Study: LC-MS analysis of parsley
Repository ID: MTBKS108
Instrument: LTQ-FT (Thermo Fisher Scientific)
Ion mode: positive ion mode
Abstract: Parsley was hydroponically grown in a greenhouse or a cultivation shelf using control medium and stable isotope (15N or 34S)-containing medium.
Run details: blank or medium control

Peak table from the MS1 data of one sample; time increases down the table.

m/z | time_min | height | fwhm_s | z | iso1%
480.438 | 72.57 | 1.0e4 | 25 | - | -
552.502 | 72.57 | 6.8e3 | 48 | - | -
442.003 | 72.57 | 6.0e3 | 19 | - | -
343.266 | 72.60 | 1.0e4 | 33 | - | -
690.613 | 72.60 | 8.9e3 | 19 | - | -
613.880 | 72.60 | 8.4e3 | 13 | - | -
489.268 | 72.60 | 8.0e3 | 12 | - | -
480.430 | 72.60 | 6.9e3 | 13 | - | -
387.187 | 72.60 | 6.6e3 | 23 | - | -
441.998 | 72.60 | 4.7e3 | 39 | - | -
404.214 | 72.64 | 7.9e3 | 29 | - | -
446.217 | 72.64 | 5.9e3 | 25 | - | -
487.105 | 72.64 | 5.2e3 | 31 | - | -
652.406 | 72.67 | 1.1e4 | 19 | 1 | 32
324.207 | 72.67 | 8.9e3 | 75 | 1 | 23
341.251 | 72.67 | 8.6e3 | 23 | 1 | 24
474.249 | 72.67 | 6.0e3 | 27 | - | -
790.325 | 72.67 | 5.7e3 | 25 | 1 | 67
552.511 | 72.75 | 5.2e3 | 15 | - | -
406.210 | 72.75 | 4.7e3 | 36 | - | -
419.226 | 72.78 | 7.2e3 | 12 | - | -
1227.776 | 72.82 | 5.5e3 | 23 | - | -
356.467 | 72.85 | 5.0e3 | 14 | - | -
334.863 | 72.85 | 4.7e3 | 14 | - | -
324.207 | 72.88 | 8.4e3 | 10 | - | -
359.261 | 72.88 | 6.8e3 | 33 | - | -
387.175 | 72.88 | 5.5e3 | 16 | - | -
661.239 | 72.95 | 5.6e3 | 14 | - | -
267.236 | 73.01 | 9.7e3 | 16 | - | -
327.271 | 73.01 | 8.5e3 | 18 | - | -
334.851 | 73.06 | 9.3e3 | 47 | - | -
341.250 | 73.06 | 8.8e3 | 20 | - | -
425.001 | 73.06 | 8.7e3 | 12 | - | -
251.902 | 73.15 | 8.5e3 | 15 | - | -
253.103 | 73.19 | 5.7e3 | 20 | - | -
253.093 | 73.22 | 9.5e3 | 23 | - | -
251.143 | 73.22 | 9.0e3 | 20 | - | -
253.074 | 73.22 | 8.1e3 | 25 | - | -
252.612 | 73.25 | 1.1e4 | 19 | - | -
381.037 | 73.25 | 9.9e3 | 40 | - | -
251.150 | 73.25 | 9.7e3 | 20 | - | -
180.290 | 73.25 | 9.6e3 | 17 | - | -
315.734 | 73.25 | 9.2e3 | 24 | - | -
341.250 | 73.25 | 8.7e3 | 23 | - | -
253.076 | 73.28 | 1.1e4 | 16 | - | -
315.718 | 73.28 | 1.0e4 | 37 | - | -
253.071 | 73.28 | 8.3e3 | 28 | - | -
253.099 | 73.28 | 7.9e3 | 21 | - | -
253.106 | 73.28 | 7.2e3 | 25 | - | -
253.066 | 73.28 | 7.1e3 | 28 | - | -
253.100 | 73.31 | 7.1e3 | 22 | - | -
253.097 | 73.31 | 6.9e3 | 28 | - | -
254.273 | 73.35 | 1.1e4 | 14 | - | -
253.108 | 73.38 | 6.1e3 | 21 | - | -
253.064 | 73.38 | 5.5e3 | 19 | - | -
520.967 | 73.41 | 1.1e4 | 10 | - | -
256.093 | 73.41 | 7.4e3 | 8 | - | -
253.073 | 73.41 | 6.9e3 | 30 | - | -
253.115 | 73.41 | 6.7e3 | 19 | - | -
253.102 | 73.41 | 6.6e3 | 10 | - | -
356.454 | 73.44 | 1.1e4 | 41 | - | -
327.271 | 73.51 | 9.6e3 | 11 | - | -
920.840 | 73.57 | 8.7e3 | 8 | - | -
613.922 | 73.60 | 7.7e3 | 6 | - | -
690.646 | 73.60 | 7.1e3 | 9 | - | -
480.463 | 73.60 | 6.4e3 | 21 | - | -
480.458 | 73.60 | 5.8e3 | 14 | - | -
341.250 | 73.67 | 9.3e3 | 11 | - | -
359.261 | 73.67 | 7.1e3 | 39 | - | -
552.519 | 73.67 | 6.3e3 | 24 | - | -
392.287 | 73.67 | 5.0e3 | 26 | - | -
581.612 | 73.70 | 5.7e3 | 10 | - | -
324.207 | 73.76 | 8.0e3 | 22 | 1 | 31
253.080 | 73.76 | 5.1e3 | 19 | - | -
341.251 | 73.84 | 9.5e3 | 27 | 1 | 23
849.980 | 73.91 | 5.8e3 | 25 | - | -
736.654 | 73.98 | 8.6e3 | 23 | - | -
1104.962 | 73.98 | 6.6e3 | 11 | - | -
371.327 | 73.98 | 6.5e3 | 19 | - | -
649.980 | 74.08 | 9.6e3 | 25 | - | -
480.422 | 74.08 | 7.5e3 | 28 | - | -
552.485 | 74.08 | 5.4e3 | 10 | - | -
441.988 | 74.08 | 5.0e3 | 32 | - | -
404.207 | 74.11 | 7.8e3 | 27 | - | -
736.642 | 74.11 | 7.5e3 | 21 | - | -
849.967 | 74.11 | 4.7e3 | 12 | - | -
526.187 | 74.15 | 1.1e4 | 10 | - | -
480.433 | 74.15 | 8.2e3 | 15 | - | -
613.883 | 74.15 | 7.9e3 | 19 | - | -
441.999 | 74.15 | 5.7e3 | 10 | - | -
376.288 | 74.18 | 1.0e4 | 56 | - | -
613.868 | 74.29 | 7.6e3 | 28 | - | -
581.541 | 74.29 | 7.0e3 | 7 | - | -
480.407 | 74.29 | 5.7e3 | 17 | - | -
613.844 | 74.29 | 5.5e3 | 17 | - | -
581.550 | 74.33 | 1.1e4 | 22 | - | -
526.165 | 74.33 | 1.1e4 | 22 | - | -
649.968 | 74.33 | 8.8e3 | 11 | - | -
480.414 | 74.33 | 7.5e3 | 21 | - | -
736.627 | 74.33 | 7.1e3 | 13 | - | -
552.474 | 74.33 | 6.4e3 | 15 | - | -
690.588 | 74.33 | 6.2e3 | 17 | - | -
1104.922 | 74.33 | 5.6e3 | 13 | - | -
404.207 | 74.36 | 1.1e4 | 23 | 1 | 22
581.533 | 74.40 | 7.9e3 | 11 | - | -
526.150 | 74.40 | 7.4e3 | 7 | - | -
736.604 | 74.40 | 5.0e3 | 19 | - | -
392.287 | 74.40 | 4.7e3 | 42 | - | -
650.005 | 74.44 | 8.3e3 | 15 | - | -
736.667 | 74.44 | 6.3e3 | 15 | - | -
1381.207 | 74.47 | 6.1e3 | 13 | - | -
453.369 | 74.51 | 4.9e3 | 24 | 1 | 37
526.205 | 74.54 | 5.7e3 | 15 | - | -
480.446 | 74.54 | 5.5e3 | 15 | - | -
359.261 | 74.57 | 6.1e3 | 32 | - | -
526.187 | 74.61 | 9.4e3 | 19 | - | -
613.871 | 74.61 | 6.8e3 | 30 | - | -
581.571 | 74.65 | 1.0e4 | 43 | - | -
649.991 | 74.65 | 9.1e3 | 63 | - | -
324.207 | 74.65 | 8.9e3 | 53 | - | -
613.880 | 74.65 | 6.9e3 | 36 | - | -
736.652 | 74.65 | 6.5e3 | 30 | - | -
690.614 | 74.65 | 6.0e3 | 50 | - | -
441.996 | 74.65 | 4.8e3 | 65 | - | -
581.561 | 74.69 | 1.0e4 | 21 | - | -
526.176 | 74.69 | 9.7e3 | 19 | - | -
480.432 | 74.76 | 7.2e3 | 36 | - | -
581.548 | 74.79 | 8.1e3 | 19 | - | -
526.182 | 74.83 | 9.4e3 | 17 | - | -
512.273 | 74.83 | 7.3e3 | 62 | 1 | 21
649.967 | 74.90 | 9.2e3 | 11 | - | -
526.165 | 74.90 | 9.1e3 | 13 | - | -
613.857 | 74.90 | 6.7e3 | 11 | - | -
736.626 | 74.90 | 6.1e3 | 15 | - | -
690.588 | 74.90 | 5.8e3 | 15 | - | -
359.261 | 74.94 | 5.8e3 | 19 | 1 | 34
581.561 | 75.01 | 8.2e3 | 13 | - | -
736.643 | 75.01 | 6.2e3 | 17 | - | -
849.966 | 75.01 | 4.7e3 | 32 | - | -
1104.946 | 75.01 | 4.7e3 | 13 | - | -
327.271 | 75.04 | 1.1e4 | 110 | - | -
650.007 | 75.12 | 8.7e3 | 18 | - | -
552.511 | 75.12 | 5.5e3 | 28 | - | -
690.635 | 75.12 | 5.5e3 | 20 | - | -
1381.225 | 75.12 | 5.2e3 | 22 | - | -
736.655 | 75.19 | 6.6e3 | 26 | - | -
1381.189 | 75.19 | 5.5e3 | 17 | - | -
1104.963 | 75.19 | 4.9e3 | 17 | - | -
442.009 | 75.23 | 4.7e3 | 13 | - | -
341.251 | 75.27 | 1.1e4 | 48 | - | -
254.089 | 75.27 | 8.5e3 | 26 | - | -
581.601 | 75.30 | 6.3e3 | 26 | - | -
650.017 | 75.34 | 8.2e3 | 17 | - | -
381.243 | 75.34 | 5.2e3 | 56 | - | -
526.211 | 75.41 | 5.5e3 | 28 | - | -
581.587 | 75.44 | 1.0e4 | 42 | - | -
392.287 | 75.44 | 5.1e3 | 33 | - | -
1104.986 | 75.44 | 4.8e3 | 50 | - | -
650.003 | 75.48 | 9.0e3 | 39 | - | -
526.196 | 75.48 | 8.4e3 | 39 | - | -
613.893 | 75.48 | 6.1e3 | 46 | - | -
324.207 | 75.52 | 8.6e3 | 265 | - | -
526.181 | 75.63 | 1.0e4 | 26 | - | -
480.428 | 75.63 | 7.6e3 | 20 | - | -
552.491 | 75.63 | 6.1e3 | 37 | - | -
1381.177 | 75.63 | 5.6e3 | 22 | - | -
441.994 | 75.63 | 4.8e3 | 22 | - | -
649.987 | 75.66 | 9.5e3 | 28 | - | -
392.288 | 75.74 | 5.0e3 | 44 | - | -
613.874 | 75.77 | 7.4e3 | 24 | - | -
1104.958 | 75.77 | 5.1e3 | 20 | - | -
480.440 | 75.81 | 7.0e3 | 24 | - | -
552.505 | 75.81 | 5.3e3 | 39 | - | -
690.627 | 75.81 | 4.9e3 | 39 | - | -
381.243 | 75.84 | 4.8e3 | 57 | - | -
581.582 | 75.92 | 8.5e3 | 7 | - | -
736.669 | 75.92 | 5.7e3 | 41 | - | -
341.251 | 75.99 | 1.0e4 | 22 | - | -
345.282 | 75.99 | 6.8e3 | 37 | 1 | 23
581.593 | 76.03 | 1.1e4 | 9 | - | -
526.204 | 76.03 | 9.5e3 | 33 | - | -
650.014 | 76.03 | 9.1e3 | 9 | - | -
613.902 | 76.03 | 7.0e3 | 37 | - | -
736.678 | 76.03 | 6.6e3 | 48 | - | -
1381.233 | 76.03 | 5.6e3 | 13 | - | -
552.515 | 76.03 | 5.5e3 | 15 | - | -
1105.002 | 76.03 | 5.0e3 | 13 | - | -
480.451 | 76.06 | 7.3e3 | 37 | - | -
480.457 | 76.10 | 7.0e3 | 28 | - | -
581.604 | 76.14 | 9.6e3 | 13 | - | -
526.214 | 76.14 | 8.6e3 | 13 | - | -
650.025 | 76.14 | 7.8e3 | 20 | - | -
613.914 | 76.14 | 6.2e3 | 17 | - | -
736.694 | 76.14 | 5.8e3 | 22 | - | -
552.523 | 76.14 | 4.7e3 | 22 | - | -
254.089 | 76.17 | 5.7e3 | 42 | - | -
480.446 | 76.24 | 7.1e3 | 33 | - | -
1105.014 | 76.28 | 4.8e3 | 15 | - | -
345.282 | 76.32 | 6.6e3 | 24 | - | -
392.287 | 76.32 | 4.8e3 | 18 | - | -
1104.985 | 76.32 | 4.6e3 | 20 | - | -
526.219 | 76.35 | 6.0e3 | 24 | - | -
359.261 | 76.39 | 6.7e3 | 94 | - | -
480.440 | 76.39 | 6.4e3 | 18 | - | -
690.625 | 76.39 | 5.1e3 | 20 | - | -
552.505 | 76.39 | 4.9e3 | 15 | - | -
526.183 | 76.50 | 7.0e3 | 11 | - | -
736.653 | 76.50 | 5.6e3 | 13 | - | -
581.570 | 76.54 | 9.5e3 | 13 | - | -
649.996 | 76.54 | 8.6e3 | 20 | - | -
526.188 | 76.54 | 8.2e3 | 9 | - | -
480.432 | 76.54 | 5.9e3 | 15 | - | -
649.983 | 76.54 | 5.5e3 | 20 | - | -
552.493 | 76.54 | 5.0e3 | 17 | - | -
690.615 | 76.58 | 5.4e3 | 22 | - | -
581.557 | 76.61 | 1.0e4 | 11 | - | -
526.172 | 76.61 | 9.5e3 | 9 | - | -
649.973 | 76.61 | 8.3e3 | 13 | - | -
480.419 | 76.61 | 7.2e3 | 7 | - | -
613.865 | 76.61 | 7.0e3 | 9 | - | -
736.635 | 76.61 | 6.2e3 | 6 | - | -
690.591 | 76.61 | 5.5e3 | 15 | - | -
552.479 | 76.61 | 5.2e3 | 13 | - | -
526.159 | 76.65 | 8.2e3 | 11 | - | -
526.194 | 76.68 | 1.1e4 | 11 | - | -
359.261 | 76.68 | 8.5e3 | 39 | - | -
480.439 | 76.68 | 7.6e3 | 33 | - | -
613.886 | 76.68 | 7.5e3 | 35 | - | -
552.507 | 76.68 | 5.4e3 | 13 | - | -
442.005 | 76.68 | 5.2e3 | 15 | - | -
581.580 | 76.72 | 1.0e4 | 50 | - | -
420.259 | 76.79 | 4.7e3 | 127 | - | -
526.223 | 76.83 | 8.1e3 | 15 | - | -
436.254 | 76.90 | 4.8e3 | 88 | - | -
526.192 | 76.94 | 7.8e3 | 9 | - | -
581.589 | 77.01 | 8.9e3 | 22 | - | -
526.201 | 77.01 | 8.1e3 | 22 | - | -
552.513 | 77.01 | 5.3e3 | 20 | - | -
392.287 | 77.01 | 4.8e3 | 18 | - | -
581.612 | 77.09 | 9.6e3 | 26 | - | -
526.223 | 77.09 | 9.0e3 | 7 | - | -
650.035 | 77.09 | 7.7e3 | 9 | - | -
613.922 | 77.09 | 6.5e3 | 15 | - | -
381.243 | 77.09 | 4.9e3 | 39 | 1 | 23
526.233 | 77.12 | 8.4e3 | 15 | - | -
650.048 | 77.12 | 8.2e3 | 9 | - | -
327.008 | 77.12 | 8.0e3 | 42 | - | -
329.005 | 77.16 | 7.4e3 | 40 | - | -
480.455 | 77.19 | 5.0e3 | 13 | - | -
341.251 | 77.31 | 1.1e4 | 53 | 1 | 21
581.582 | 77.31 | 9.9e3 | 35 | - | -
526.195 | 77.31 | 9.3e3 | 38 | - | -
613.887 | 77.31 | 6.4e3 | 18 | - | -
736.661 | 77.31 | 6.3e3 | 9 | - | -
690.622 | 77.31 | 5.4e3 | 11 | - | -
552.504 | 77.31 | 5.2e3 | 33 | - | -
471.246 | 77.34 | 1.0e4 | 9 | - | -
359.261 | 77.34 | 5.6e3 | 15 | - | -
581.593 | 77.38 | 9.4e3 | 48 | - | -
526.205 | 77.38 | 8.6e3 | 26 | - | -
736.676 | 77.38 | 6.3e3 | 26 | - | -
613.899 | 77.38 | 6.3e3 | 40 | - | -
690.634 | 77.38 | 5.9e3 | 26 | - | -
1381.224 | 77.38 | 5.8e3 | 20 | - | -
552.514 | 77.38 | 5.1e3 | 46 | - | -
480.444 | 77.42 | 7.0e3 | 31 | - | -
442.009 | 77.49 | 4.8e3 | 20 | - | -
650.002 | 77.53 | 7.9e3 | 24 | - | -
581.573 | 77.56 | 7.0e3 | 13 | - | -
526.185 | 77.56 | 7.0e3 | 20 | - | -
359.261 | 77.60 | 6.6e3 | 29 | - | -
581.599 | 77.64 | 1.0e4 | 15 | - | -
526.209 | 77.64 | 9.8e3 | 11 | - | -
736.686 | 77.64 | 6.0e3 | 13 | - | -
850.014 | 77.64 | 4.7e3 | 18 | - | -
690.625 | 77.71 | 5.5e3 | 13 | - | -
581.570 | 77.75 | 8.0e3 | 9 | - | -
480.431 | 77.75 | 5.4e3 | 29 | - | -
1104.997 | 77.78 | 5.3e3 | 42 | - | -
613.908 | 77.82 | 6.5e3 | 24 | - | -
552.518 | 77.82 | 5.3e3 | 9 | - | -
581.616 | 77.86 | 7.6e3 | 22 | - | -
480.465 | 77.86 | 5.0e3 | 7 | - | -
526.210 | 77.97 | 9.3e3 | 20 | - | -
613.915 | 77.97 | 6.4e3 | 13 | - | -
690.652 | 77.97 | 6.0e3 | 20 | - | -
581.599 | 78.00 | 1.0e4 | 31 | - | -
650.021 | 78.00 | 8.7e3 | 35 | - | -
480.457 | 78.00 | 7.1e3 | 16 | - | -
650.041 | 78.08 | 4.9e3 | 13 | - | -
526.209 | 78.19 | 9.6e3 | 44 | - | -
359.261 | 78.19 | 6.7e3 | 18 | - | -
690.643 | 78.19 | 6.0e3 | 24 | - | -
329.287 | 78.23 | 4.7e3 | 29 | - | -
581.576 | 78.26 | 1.1e4 | 7 | - | -
526.190 | 78.26 | 1.1e4 | 9 | - | -
480.433 | 78.26 | 7.5e3 | 15 | - | -
381.243 | 78.26 | 5.7e3 | 73 | - | -
650.031 | 78.37 | 7.2e3 | 13 | - | -
526.216 | 78.37 | 7.0e3 | 13 | - | -
736.689 | 78.37 | 5.9e3 | 9 | - | -
526.222 | 78.37 | 5.6e3 | 9 | - | -
480.458 | 78.37 | 5.5e3 | 11 | - | -
1105.015 | 78.37 | 5.1e3 | 31 | - | -
442.019 | 78.37 | 4.8e3 | 44 | - | -
359.261 | 78.41 | 6.9e3 | 15 | - | -
480.449 | 78.41 | 6.9e3 | 33 | - | -
613.907 | 78.41 | 6.6e3 | 35 | - | -
526.200 | 78.45 | 8.3e3 | 29 | - | -
613.889 | 78.52 | 7.3e3 | 29 | - | -
581.569 | 78.56 | 8.1e3 | 11 | - | -
526.183 | 78.56 | 7.9e3 | 18 | - | -
649.984 | 78.56 | 7.6e3 | 13 | - | -
690.608 | 78.56 | 5.2e3 | 7 | - | -
552.491 | 78.56 | 4.8e3 | 13 | - | -
581.589 | 78.59 | 8.7e3 | 26 | - | -
650.006 | 78.59 | 8.2e3 | 37 | - | -
613.899 | 78.59 | 6.1e3 | 22 | - | -
526.190 | 78.70 | 1.0e4 | 11 | - | -
649.993 | 78.70 | 9.4e3 | 11 | - | -
480.439 | 78.70 | 7.6e3 | 24 | - | -
552.501 | 78.70 | 6.4e3 | 18 | - | -
581.607 | 78.78 | 9.7e3 | 22 | - | -
650.027 | 78.78 | 8.7e3 | 22 | - | -
480.459 | 78.78 | 6.4e3 | 18 | - | -
736.692 | 78.78 | 6.1e3 | 18 | - | -
314.342 | 78.81 | 1.0e4 | 18 | 1 | 25
526.226 | 78.85 | 8.8e3 | 11 | - | -
650.041 | 78.85 | 7.8e3 | 11 | - | -
480.468 | 78.85 | 5.9e3 | 11 | - | -
736.703 | 78.85 | 5.6e3 | 22 | - | -
552.529 | 78.85 | 5.0e3 | 20 | - | -
442.031 | 78.85 | 4.8e3 | 11 | - | -
581.620 | 78.89 | 6.8e3 | 13 | - | -
381.243 | 79.03 | 6.4e3 | 77 | - | -
369.384 | 79.03 | 4.7e3 | 15 | - | -
613.876 | 79.07 | 7.3e3 | 9 | - | -
613.895 | 79.10 | 6.3e3 | 18 | - | -
354.319 | 79.18 | 4.8e3 | 53 | - | -
736.655 | 79.21 | 5.1e3 | 24 | - | -
359.261 | 79.29 | 8.3e3 | 57 | - | -
1381.229 | 79.29 | 6.4e3 | 40 | - | -
581.590 | 79.32 | 1.1e4 | 18 | - | -
526.201 | 79.32 | 1.0e4 | 18 | - | -
650.010 | 79.32 | 9.8e3 | 13 | - | -
480.446 | 79.32 | 7.9e3 | 33 | - | -
613.900 | 79.32 | 7.5e3 | 15 | - | -
736.682 | 79.32 | 6.9e3 | 50 | - | -
690.635 | 79.32 | 6.0e3 | 42 | - | -
552.510 | 79.32 | 6.0e3 | 24 | - | -
442.011 | 79.32 | 5.5e3 | 18 | - | -
850.015 | 79.32 | 5.0e3 | 22 | - | -
736.674 | 79.36 | 6.9e3 | 42 | - | -
452.249 | 79.36 | 5.6e3 | 40 | - | -
850.004 | 79.36 | 5.1e3 | 42 | - | -
345.282 | 79.40 | 8.4e3 | 227 | - | -
324.207 | 79.43 | 8.7e3 | 24 | - | -
650.046 | 79.47 | 7.1e3 | 13 | - | -
526.218 | 79.47 | 4.9e3 | 11 | - | -
581.607 | 79.54 | 6.3e3 | 13 | - | -
650.030 | 79.54 | 5.2e3 | 11 | - | -
324.207 | 79.58 | 8.0e3 | 51 | - | -
581.562 | 79.58 | 4.9e3 | 13 | - | -
581.579 | 79.62 | 1.1e4 | 22 | - | -
649.995 | 79.62 | 9.7e3 | 18 | - | -
526.190 | 79.62 | 9.6e3 | 20 | - | -
613.887 | 79.62 | 7.3e3 | 24 | - | -
690.618 | 79.62 | 6.7e3 | 20 | - | -
1381.191 | 79.62 | 6.0e3 | 9 | - | -
552.499 | 79.62 | 5.5e3 | 20 | - | -
442.002 | 79.62 | 4.7e3 | 20 | - | -
253.086 | 79.73 | 7.3e3 | 26 | - | -
526.204 | 79.76 | 9.5e3 | 13 | - | -
480.448 | 79.76 | 7.2e3 | 18 | - | -
552.513 | 79.76 | 5.1e3 | 18 | - | -
442.014 | 79.76 | 4.7e3 | 13 | - | -
649.998 | 79.84 | 8.7e3 | 18 | - | -
736.661 | 79.84 | 6.8e3 | 20 | - | -
359.261 | 79.91 | 7.8e3 | 93 | - | -
650.027 | 79.91 | 7.2e3 | 15 | - | -
480.456 | 79.91 | 6.0e3 | 21 | - | -
1105.021 | 79.91 | 5.0e3 | 18 | - | -
452.249 | 79.95 | 5.0e3 | 47 | - | -
581.604 | 79.98 | 9.3e3 | 15 | - | -
526.212 | 79.98 | 9.0e3 | 18 | - | -
650.021 | 79.98 | 9.0e3 | 14 | - | -
736.685 | 79.98 | 6.5e3 | 20 | - | -
613.911 | 79.98 | 6.3e3 | 12 | - | -
392.288 | 79.98 | 5.6e3 | 111 | - | -
581.613 | 80.02 | 8.9e3 | 25 | - | -
376.306 | 80.06 | 7.4e3 | 25 | - | -
650.038 | 80.11 | 8.3e3 | 12 | - | -
613.927 | 80.14 | 5.4e3 | 23 | - | -
526.243 | 80.18 | 8.6e3 | 15 | - | -
613.948 | 80.18 | 6.4e3 | 20 | - | -
581.639 | 80.22 | 9.9e3 | 7 | - | -
650.061 | 80.22 | 8.7e3 | 15 | - | -
480.479 | 80.22 | 6.1e3 | 33 | - | -
480.495 | 80.22 | 5.7e3 | 13 | - | -
480.489 | 80.22 | 5.7e3 | 13 | - | -
